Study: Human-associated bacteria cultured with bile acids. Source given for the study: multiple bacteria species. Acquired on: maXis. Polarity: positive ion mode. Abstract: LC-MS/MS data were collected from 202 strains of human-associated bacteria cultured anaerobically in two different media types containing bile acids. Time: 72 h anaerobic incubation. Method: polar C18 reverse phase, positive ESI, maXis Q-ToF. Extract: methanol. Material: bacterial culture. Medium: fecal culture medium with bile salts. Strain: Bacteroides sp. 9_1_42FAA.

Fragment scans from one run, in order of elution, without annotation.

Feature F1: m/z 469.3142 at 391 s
Peak,m/z,height
1,92.997,9
2,100.944,7
3,121.028,6
4,135.124,8
5,141.980,7
6,161.027,5
7,167.020,6
8,168.088,6
9,184.077,15
10,186.081,6
11,194.916,6
12,196.922,6
13,213.095,8
14,236.097,14
15,238.071,8
16,248.953,5
17,250.142,5
18,269.114,7
19,335.297,6
20,354.187,5
21,366.322,5
22,368.360,7
23,383.297,7
24,392.233,5
25,397.258,28
26,428.109,8
27,466.804,8
28,469.311,100

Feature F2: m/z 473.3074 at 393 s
Peak,m/z,height
1,139.112,10
2,147.128,11
3,154.944,10
4,181.118,8
5,194.920,10
6,198.129,8
7,217.087,8
8,221.033,8
9,224.865,7
10,228.202,10
11,234.971,12
12,240.268,9
13,256.966,8
14,279.007,11
15,342.321,7
16,355.215,10
17,378.030,7
18,387.190,10
19,390.333,8
20,403.750,9
21,404.972,8
22,415.302,26
23,416.307,8
24,417.093,12
25,461.271,9
26,470.379,8
27,471.672,8
28,473.313,100

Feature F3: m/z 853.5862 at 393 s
Peak,m/z,height
1,144.072,9
2,146.977,7
3,155.078,6
4,184.073,33
5,186.077,7
6,247.017,7
7,251.311,8
8,264.267,6
9,286.990,9
10,305.984,6
11,390.863,6
12,402.958,6
13,512.196,7
14,599.007,6
15,605.126,6
16,669.610,6
17,670.618,16
18,671.616,6
19,676.052,6
20,717.059,6
21,792.601,17
22,793.590,8
23,793.656,7
24,794.008,6
25,794.592,20
26,795.609,26
27,796.616,10
28,853.587,100

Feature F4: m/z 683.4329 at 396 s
Peak,m/z,height
1,95.084,5
2,141.089,4
3,177.047,6
4,184.069,4
5,201.013,8
6,207.914,6
7,229.195,8
8,239.085,5
9,278.837,5
10,298.081,4
11,328.981,4
12,337.094,5
13,343.234,8
14,344.215,4
15,351.240,6
16,356.076,4
17,363.293,4
18,366.798,5
19,375.010,5
20,418.295,4
21,475.311,6
22,487.282,12
23,525.164,7
24,568.416,5
25,579.180,5
26,598.315,5
27,647.012,6
28,683.436,100

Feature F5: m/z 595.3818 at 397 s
Peak,m/z,height
1,106.965,12
2,119.955,6
3,140.000,9
4,159.030,9
5,181.052,10
6,182.031,7
7,182.932,9
8,184.079,9
9,221.188,9
10,226.176,8
11,229.122,10
12,239.050,12
13,241.067,10
14,243.091,10
15,243.122,6
16,244.846,7
17,272.998,10
18,284.956,8
19,313.216,7
20,321.867,7
21,346.795,9
22,416.040,9
23,457.918,7
24,464.193,8
25,524.263,18
26,551.272,7
27,592.365,5
28,595.383,100

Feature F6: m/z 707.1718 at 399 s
Peak,m/z,height
1,117.087,7
2,153.125,6
3,153.140,7
4,184.075,27
5,198.040,9
6,203.022,9
7,211.084,8
8,224.066,7
9,226.076,9
10,259.023,8
11,300.036,7
12,303.238,7
13,355.076,7
14,357.083,7
15,358.031,7
16,359.947,8
17,361.026,7
18,372.935,6
19,391.209,7
20,395.348,8
21,442.221,7
22,450.983,8
23,545.120,8
24,551.959,7
25,601.319,10
26,602.392,8
27,674.261,6
28,707.168,100

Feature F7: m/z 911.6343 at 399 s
Peak,m/z,height
1,162.906,39
2,268.015,41
3,301.955,39
4,305.984,71
5,317.180,43
6,336.245,66
7,344.221,43
8,368.385,54
9,368.800,38
10,379.252,46
11,430.985,38
12,444.183,38
13,466.828,43
14,471.222,56
15,485.272,39
16,524.212,43
17,545.247,48
18,621.570,51
19,647.557,42
20,657.373,100
21,670.615,41
22,705.345,56
23,754.457,52
24,830.923,53
25,853.673,57
26,865.589,41
27,908.623,39
28,909.612,46

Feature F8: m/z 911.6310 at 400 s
Peak,m/z,height
1,82.948,5
2,90.977,7
3,97.061,6
4,165.057,7
5,180.992,5
6,306.990,5
7,314.937,5
8,319.056,6
9,330.905,7
10,331.206,7
11,487.118,7
12,488.174,8
13,571.081,7
14,584.422,8
15,591.286,11
16,609.008,5
17,629.029,6
18,631.341,5
19,635.372,5
20,657.377,5
21,670.645,6
22,719.376,5
23,808.521,6
24,836.658,8
25,853.670,9
26,908.987,5
27,909.562,7
28,911.625,100

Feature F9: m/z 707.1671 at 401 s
Peak,m/z,height
1,82.944,3
2,116.987,3
3,123.044,3
4,184.077,5
5,184.888,5
6,185.071,3
7,203.033,3
8,243.227,3
9,288.016,3
10,299.053,2
11,300.057,4
12,301.057,4
13,356.078,4
14,357.070,5
15,358.061,5
16,361.042,3
17,383.019,3
18,389.224,3
19,417.045,3
20,435.320,4
21,437.279,3
22,465.215,3
23,568.419,3
24,572.379,4
25,577.351,3
26,672.288,3
27,680.461,3
28,707.168,100

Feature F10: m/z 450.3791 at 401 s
Peak,m/z,height
1,86.095,18
2,104.105,22
3,115.074,22
4,143.002,18
5,145.122,62
6,158.011,20
7,169.029,18
8,184.074,26
9,194.119,28
10,200.972,26
11,236.988,19
12,244.852,26
13,264.275,24
14,278.155,26
15,279.006,20
16,282.278,100
17,289.212,17
18,300.193,39
19,312.271,22
20,317.203,36
21,327.989,18
22,343.009,30
23,349.963,17
24,383.266,21
25,391.255,19
26,393.184,22
27,394.309,16
28,447.316,15

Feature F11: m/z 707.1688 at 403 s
Peak,m/z,height
1,86.105,1
2,91.057,3
3,106.963,1
4,112.019,1
5,167.056,1
6,184.076,5
7,223.066,2
8,226.064,1
9,264.275,1
10,267.004,2
11,268.003,1
12,277.838,1
13,281.044,1
14,286.012,1
15,299.076,1
16,300.079,1
17,306.911,1
18,311.316,1
19,317.904,1
20,355.063,1
21,356.072,1
22,357.070,3
23,368.043,1
24,369.127,1
25,377.923,1
26,505.311,1
27,523.467,1
28,707.168,100

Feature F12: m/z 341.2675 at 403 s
Peak,m/z,height
1,83.087,9
2,84.090,4
3,85.102,11
4,88.073,6
5,93.070,9
6,95.086,5
7,96.088,9
8,97.104,5
9,110.105,4
10,111.110,5
11,115.093,4
12,135.114,7
13,136.120,10
14,151.155,5
15,153.124,5
16,156.968,5
17,163.148,4
18,167.150,5
19,174.942,5
20,184.026,5
21,212.856,4
22,238.216,5
23,296.334,7
24,298.287,8
25,304.307,4
26,305.086,4
27,339.337,6
28,341.265,100

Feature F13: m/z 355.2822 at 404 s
Peak,m/z,height
1,79.982,6
2,93.058,6
3,101.042,10
4,105.019,8
5,109.101,9
6,115.057,7
7,123.039,13
8,127.090,6
9,129.989,6
10,131.087,6
11,145.104,12
12,147.077,7
13,148.075,9
14,149.057,6
15,153.125,5
16,161.026,6
17,169.991,7
18,215.179,5
19,215.868,7
20,228.191,8
21,254.868,6
22,304.869,5
23,312.330,10
24,317.205,6
25,337.203,5
26,338.307,5
27,338.348,5
28,355.286,100

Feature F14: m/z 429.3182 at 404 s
Peak,m/z,height
1,90.975,12
2,94.066,8
3,117.992,7
4,135.027,6
5,145.059,4
6,145.103,6
7,158.964,7
8,180.979,5
9,181.082,5
10,189.051,6
11,194.085,5
12,196.919,8
13,198.991,5
14,199.039,8
15,205.030,5
16,209.001,5
17,224.884,5
18,234.076,8
19,248.053,5
20,259.994,5
21,283.285,4
22,308.295,6
23,326.797,8
24,360.141,4
25,373.018,4
26,426.417,5
27,427.403,4
28,429.320,100

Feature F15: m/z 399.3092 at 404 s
Peak,m/z,height
1,95.083,6
2,113.096,8
3,115.962,9
4,117.958,6
5,135.118,11
6,156.974,7
7,160.972,4
8,173.095,6
9,174.022,7
10,181.083,5
11,184.073,13
12,189.126,5
13,197.063,4
14,201.101,9
15,201.122,7
16,206.972,4
17,242.854,6
18,249.148,5
19,264.271,5
20,265.148,5
21,265.273,6
22,276.797,4
23,287.120,3
24,331.227,10
25,343.228,11
26,395.318,4
27,399.308,100

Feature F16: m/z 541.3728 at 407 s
Peak,m/z,height
1,82.947,9
2,90.977,7
3,98.982,8
4,115.058,8
5,116.990,6
6,195.097,7
7,203.047,6
8,206.897,5
9,233.091,7
10,244.261,9
11,258.272,6
12,264.272,6
13,274.274,6
14,283.284,8
15,331.301,5
16,335.149,6
17,337.151,6
18,341.236,7
19,383.288,6
20,407.143,7
21,411.256,9
22,425.179,10
23,433.283,8
24,469.312,11
25,470.298,6
26,493.117,6
27,538.563,10
28,541.370,100

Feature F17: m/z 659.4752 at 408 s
Peak,m/z,height
1,184.074,1
2,657.480,1
3,659.475,100

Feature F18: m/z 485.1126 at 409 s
Peak,m/z,height
1,90.978,7
2,96.920,3
3,109.104,4
4,112.078,3
5,155.090,6
6,158.986,3
7,161.128,4
8,184.077,10
9,185.897,6
10,193.117,4
11,230.044,3
12,240.230,4
13,251.095,4
14,281.146,4
15,283.081,3
16,295.120,5
17,301.064,6
18,346.250,4
19,349.132,4
20,361.222,4
21,373.234,5
22,376.148,5
23,392.802,4
24,431.190,6
25,437.270,5
26,470.458,4
27,483.371,8
28,485.110,100

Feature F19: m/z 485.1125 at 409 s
Peak,m/z,height
1,81.031,8
2,119.088,7
3,123.081,6
4,149.043,6
5,158.965,8
6,175.145,7
7,183.042,6
8,184.075,6
9,210.146,6
10,213.128,6
11,233.962,6
12,236.907,6
13,240.232,6
14,256.040,7
15,264.270,6
16,269.182,8
17,281.292,6
18,283.266,6
19,301.054,6
20,303.992,7
21,311.297,6
22,369.263,7
23,407.342,7
24,437.251,7
25,441.906,6
26,447.298,5
27,465.293,5
28,485.112,100

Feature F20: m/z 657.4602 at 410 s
Peak,m/z,height
1,138.095,7
2,165.089,7
3,181.052,8
4,184.074,10
5,184.889,12
6,185.886,8
7,190.995,12
8,195.071,9
9,226.873,11
10,252.877,7
11,261.260,9
12,289.207,8
13,305.688,9
14,306.988,8
15,316.098,9
16,337.132,8
17,350.231,8
18,355.242,9
19,357.125,8
20,378.971,9
21,416.296,12
22,435.356,9
23,536.186,7
24,538.178,7
25,584.099,9
26,588.330,8
27,609.275,8
28,657.466,100

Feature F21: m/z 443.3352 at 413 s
Peak,m/z,height
1,83.056,3
2,109.099,5
3,120.083,5
4,135.116,4
5,141.002,4
6,144.931,3
7,154.010,5
8,159.094,3
9,162.017,4
10,184.078,5
11,197.076,5
12,198.965,4
13,218.058,5
14,220.064,5
15,226.217,4
16,234.100,3
17,247.234,4
18,274.924,4
19,340.282,11
20,353.152,5
21,365.374,3
22,373.261,4
23,377.165,6
24,378.150,5
25,385.273,4
26,400.140,5
27,400.270,6
28,443.335,100

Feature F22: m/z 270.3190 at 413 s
Peak,m/z,height
1,92.049,6
2,108.068,7
3,136.029,10
4,136.065,10
5,149.131,11
6,150.017,9
7,158.980,9
8,184.886,8
9,186.223,100
10,187.228,19
11,199.085,8
12,213.113,6
13,213.134,8
14,226.253,6
15,227.267,7
16,254.247,7

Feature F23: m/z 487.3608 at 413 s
Peak,m/z,height
1,82.943,8
2,90.975,11
3,101.061,18
4,132.989,8
5,152.074,10
6,152.996,8
7,183.068,8
8,184.888,7
9,199.053,8
10,213.022,12
11,218.038,7
12,232.006,8
13,233.081,10
14,239.033,13
15,245.192,9
16,284.810,8
17,285.814,10
18,314.996,8
19,326.124,8
20,350.970,11
21,387.179,16
22,400.219,8
23,414.097,8
24,421.834,9
25,447.212,11
26,483.441,16
27,485.110,18
28,487.359,100

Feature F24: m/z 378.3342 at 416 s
Peak,m/z,height
1,82.065,8
2,147.118,12
3,150.068,9
4,158.977,12
5,174.023,9
6,180.074,11
7,184.066,8
8,184.883,9
9,193.094,9
10,195.138,10
11,201.003,11
12,209.078,9
13,238.135,8
14,247.082,10
15,255.063,9
16,264.265,9
17,280.121,10
18,292.056,8
19,293.134,9
20,293.169,12
21,309.065,14
22,309.140,11
23,332.298,19
24,333.291,11
25,337.150,8
26,337.174,15
27,339.157,9
28,378.335,100

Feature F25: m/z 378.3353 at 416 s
Peak,m/z,height
1,94.025,9
2,95.050,9
3,109.023,8
4,121.066,57
5,138.090,17
6,152.986,8
7,163.081,9
8,165.091,10
9,174.991,17
10,179.075,8
11,181.054,11
12,184.900,12
13,195.101,9
14,200.997,9
15,222.144,7
16,223.098,8
17,264.090,7
18,266.079,7
19,278.058,11
20,294.089,8
21,316.186,7
22,332.306,9
23,333.177,7
24,333.205,9
25,360.158,8
26,376.287,8
27,376.321,15
28,378.335,100

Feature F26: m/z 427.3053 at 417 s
Peak,m/z,height
1,80.949,6
2,90.977,18
3,95.087,5
4,116.989,7
5,118.958,6
6,120.085,9
7,121.032,6
8,128.104,7
9,146.976,6
10,158.965,13
11,159.024,21
12,182.889,7
13,190.020,5
14,199.072,7
15,203.064,8
16,207.012,6
17,220.217,5
18,292.229,8
19,301.144,6
20,315.126,5
21,316.131,7
22,317.075,5
23,325.277,5
24,355.274,6
25,386.257,7
26,425.215,15
27,425.292,49
28,427.305,100

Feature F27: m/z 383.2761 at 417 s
Peak,m/z,height
1,78.985,6
2,81.070,8
3,83.084,5
4,97.101,5
5,100.112,6
6,102.057,5
7,123.116,5
8,131.952,4
9,135.003,6
10,137.057,6
11,163.107,5
12,168.858,5
13,175.146,5
14,179.071,7
15,184.076,7
16,185.075,6
17,185.987,7
18,194.960,6
19,196.956,5
20,199.016,6
21,282.820,4
22,286.135,4
23,295.151,3
24,308.297,5
25,321.317,6
26,365.117,6
27,365.327,4
28,383.275,100

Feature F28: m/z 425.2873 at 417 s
Peak,m/z,height
1,80.947,10
2,147.079,7
3,160.023,6
4,167.109,8
5,172.034,7
6,172.146,11
7,184.958,7
8,237.105,10
9,241.239,6
10,244.847,7
11,250.176,7
12,256.924,7
13,278.309,9
14,286.102,6
15,303.163,8
16,311.290,8
17,312.292,14
18,317.081,7
19,324.293,14
20,348.310,7
21,353.208,6
22,354.328,7
23,359.109,8
24,383.201,7
25,411.185,8
26,422.337,7
27,423.360,9
28,425.291,100

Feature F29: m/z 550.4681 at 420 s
Peak,m/z,height
1,90.977,51
2,97.106,88
3,119.056,76
4,123.115,57
5,157.018,73
6,171.045,69
7,191.071,69
8,216.922,70
9,235.992,59
10,245.942,57
11,250.104,51
12,263.130,62
13,285.014,78
14,287.829,80
15,315.177,73
16,323.232,70
17,324.168,84
18,344.226,62
19,364.183,58
20,393.243,54
21,416.221,54
22,417.258,54
23,420.192,55
24,503.301,57
25,514.462,53
26,526.147,59
27,547.304,100
28,547.394,72
